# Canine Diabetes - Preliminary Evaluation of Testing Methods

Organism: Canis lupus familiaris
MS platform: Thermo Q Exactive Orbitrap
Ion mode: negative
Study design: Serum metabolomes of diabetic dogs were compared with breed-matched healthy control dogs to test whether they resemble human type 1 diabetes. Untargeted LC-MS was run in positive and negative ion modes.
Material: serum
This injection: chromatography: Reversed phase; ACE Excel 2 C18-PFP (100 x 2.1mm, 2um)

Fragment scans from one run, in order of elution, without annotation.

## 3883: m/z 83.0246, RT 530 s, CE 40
mz | height
59.922 | 7
64.091 | 7
68.001 | 30
83.025 | 999

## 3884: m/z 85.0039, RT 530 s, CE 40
mz | height
57.993 | 52
63.592 | 12
74.679 | 15
85.004 | 999

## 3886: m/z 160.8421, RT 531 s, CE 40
mz | height
59.013 | 114
102.988 | 71
103.989 | 79
104.986 | 92
132.981 | 74
160.842 | 999

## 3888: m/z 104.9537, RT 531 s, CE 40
mz | height
57.952 | 818
62.517 | 966
73.234 | 999
80.775 | 982

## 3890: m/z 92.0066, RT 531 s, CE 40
mz | height
65.014 | 999

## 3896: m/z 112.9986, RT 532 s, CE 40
mz | height
68.995 | 999
84.990 | 22

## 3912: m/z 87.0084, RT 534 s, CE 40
mz | height
50.619 | 77
87.008 | 999

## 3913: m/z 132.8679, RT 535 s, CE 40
mz | height
75.008 | 28
78.958 | 21
96.969 | 100
132.868 | 999

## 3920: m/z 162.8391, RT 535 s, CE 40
mz | height
118.993 | 87
119.051 | 999
162.839 | 160

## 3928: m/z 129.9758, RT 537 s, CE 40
mz | height
61.988 | 999
104.912 | 23
114.891 | 24

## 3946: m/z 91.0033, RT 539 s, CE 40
mz | height
57.070 | 487
57.582 | 511
60.142 | 519
60.841 | 572
65.014 | 999

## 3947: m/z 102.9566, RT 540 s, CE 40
mz | height
59.013 | 999
74.962 | 243
87.925 | 78
92.087 | 94

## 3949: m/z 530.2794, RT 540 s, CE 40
mz | height
79.957 | 193
106.981 | 111
116.989 | 89
124.008 | 380
530.275 | 999

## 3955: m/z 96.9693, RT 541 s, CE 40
mz | height
78.959 | 999
96.969 | 165

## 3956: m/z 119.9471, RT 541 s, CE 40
mz | height
56.965 | 29
61.988 | 999
111.117 | 32

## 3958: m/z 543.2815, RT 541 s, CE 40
mz | height
90.912 | 663
108.961 | 686
145.190 | 694
427.736 | 786
473.541 | 999

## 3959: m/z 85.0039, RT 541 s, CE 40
mz | height
57.993 | 71
71.060 | 14
77.938 | 13
85.004 | 999

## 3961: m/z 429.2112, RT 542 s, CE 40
mz | height
92.902 | 990
193.085 | 913
268.009 | 909
383.208 | 999

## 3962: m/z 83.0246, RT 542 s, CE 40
mz | height
68.001 | 11
83.025 | 999

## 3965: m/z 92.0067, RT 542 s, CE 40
mz | height
51.003 | 20
65.014 | 999

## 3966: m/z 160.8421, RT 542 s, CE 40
mz | height
59.013 | 161
73.029 | 90
104.987 | 121
132.981 | 105
160.842 | 999

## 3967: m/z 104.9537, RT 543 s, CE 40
mz | height
55.517 | 999
80.415 | 850
80.732 | 860
95.361 | 865

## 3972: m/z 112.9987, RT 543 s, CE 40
mz | height
68.995 | 999

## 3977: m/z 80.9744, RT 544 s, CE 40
mz | height
51.409 | 806
56.402 | 871
59.051 | 821
63.868 | 867
69.717 | 999
71.007 | 943

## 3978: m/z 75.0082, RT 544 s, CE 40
mz | height
75.008 | 999

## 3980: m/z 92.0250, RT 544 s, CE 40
mz | height
65.014 | 999
92.025 | 306

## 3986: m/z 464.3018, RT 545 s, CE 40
mz | height
74.024 | 999
78.160 | 240
137.072 | 249
243.500 | 258

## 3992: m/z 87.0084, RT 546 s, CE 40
mz | height
65.614 | 65
79.187 | 69
87.008 | 999

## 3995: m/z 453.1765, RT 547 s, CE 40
mz | height
69.726 | 749
167.953 | 999
273.726 | 861
335.901 | 868

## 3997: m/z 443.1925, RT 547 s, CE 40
mz | height
57.034 | 926
60.020 | 660
85.029 | 698
211.818 | 634
245.750 | 793
267.157 | 820
281.112 | 683
357.951 | 738
400.370 | 999

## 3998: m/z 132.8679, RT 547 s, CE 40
mz | height
78.959 | 29
96.969 | 56
96.979 | 23
132.868 | 999

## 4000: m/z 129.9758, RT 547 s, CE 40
mz | height
61.988 | 999
117.073 | 20

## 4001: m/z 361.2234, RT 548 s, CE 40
mz | height
100.977 | 233
103.886 | 220
132.152 | 241
162.077 | 239
183.804 | 252
206.030 | 244
212.763 | 260
361.226 | 999

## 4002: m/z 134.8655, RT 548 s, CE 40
mz | height
79.957 | 40
83.084 | 28
91.005 | 21
97.095 | 21
134.866 | 999

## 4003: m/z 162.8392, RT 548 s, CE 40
mz | height
50.065 | 48
53.013 | 48
94.981 | 78
118.993 | 587
129.879 | 70
162.839 | 999

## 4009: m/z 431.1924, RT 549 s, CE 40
mz | height
53.391 | 999
58.662 | 750
60.795 | 859
67.521 | 946
78.502 | 816
95.835 | 770
117.571 | 959
136.699 | 789
168.427 | 805
182.577 | 866
306.622 | 953

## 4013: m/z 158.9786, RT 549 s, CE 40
mz | height
59.013 | 107
86.993 | 43
102.988 | 961
122.037 | 52
122.138 | 46
130.984 | 999
131.985 | 66

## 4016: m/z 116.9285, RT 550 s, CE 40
mz | height
73.029 | 241
89.014 | 176
99.926 | 227
116.929 | 999

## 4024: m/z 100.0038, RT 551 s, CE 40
mz | height
63.072 | 39
72.993 | 213
83.923 | 34
100.004 | 999

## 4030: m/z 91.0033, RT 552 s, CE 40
mz | height
65.014 | 999

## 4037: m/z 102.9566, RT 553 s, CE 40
mz | height
59.013 | 999
61.988 | 90
74.962 | 109
75.003 | 112
92.086 | 100
92.966 | 82

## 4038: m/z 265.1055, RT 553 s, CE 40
mz | height
53.036 | 907
56.253 | 928
120.778 | 931
165.414 | 999
167.494 | 966
239.746 | 948
242.594 | 889

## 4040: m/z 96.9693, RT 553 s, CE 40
mz | height
78.959 | 999
96.969 | 172

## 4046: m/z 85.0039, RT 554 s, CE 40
mz | height
57.993 | 35
85.004 | 999

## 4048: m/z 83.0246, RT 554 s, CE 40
mz | height
66.058 | 9
66.959 | 13
83.025 | 999

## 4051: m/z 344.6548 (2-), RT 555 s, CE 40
mz | height
54.540 | 957
81.265 | 847
209.079 | 999
391.411 | 982
398.851 | 915
427.926 | 933
475.472 | 929
683.508 | 999

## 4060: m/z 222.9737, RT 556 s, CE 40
mz | height
66.820 | 213
75.500 | 193
79.957 | 999
126.436 | 204
126.904 | 231
127.506 | 204
143.017 | 391

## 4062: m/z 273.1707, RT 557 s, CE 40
mz | height
59.013 | 179
80.965 | 999
98.922 | 150
115.040 | 238
255.127 | 141
273.171 | 291

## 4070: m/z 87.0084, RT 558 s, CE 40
mz | height
74.837 | 104
87.008 | 999

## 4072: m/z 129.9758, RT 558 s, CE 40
mz | height
51.700 | 35
54.732 | 33
61.988 | 999

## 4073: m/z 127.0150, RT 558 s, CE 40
mz | height
82.946 | 999
82.989 | 873

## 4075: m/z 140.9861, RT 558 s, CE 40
mz | height
72.993 | 999
75.638 | 500
80.004 | 498
83.584 | 490
92.087 | 609
114.583 | 483

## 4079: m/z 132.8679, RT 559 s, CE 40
mz | height
91.030 | 33
91.729 | 26
96.709 | 23
96.969 | 63
132.868 | 999

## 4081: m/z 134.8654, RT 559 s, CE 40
mz | height
65.014 | 27
67.888 | 24
79.957 | 32
134.866 | 999

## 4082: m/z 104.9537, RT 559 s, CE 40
mz | height
54.316 | 732
54.465 | 813
56.756 | 999
83.683 | 797
100.731 | 818

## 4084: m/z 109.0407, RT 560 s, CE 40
mz | height
67.030 | 999
109.041 | 270

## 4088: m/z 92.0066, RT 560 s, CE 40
mz | height
65.014 | 999

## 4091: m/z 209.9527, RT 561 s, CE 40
mz | height
74.892 | 25
119.975 | 24
126.996 | 147
128.993 | 999
129.996 | 230
188.926 | 28
209.951 | 38

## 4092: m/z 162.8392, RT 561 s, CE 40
mz | height
82.978 | 58
118.993 | 516
119.051 | 273
137.065 | 52
162.839 | 999

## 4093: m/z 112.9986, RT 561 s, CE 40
mz | height
68.995 | 999
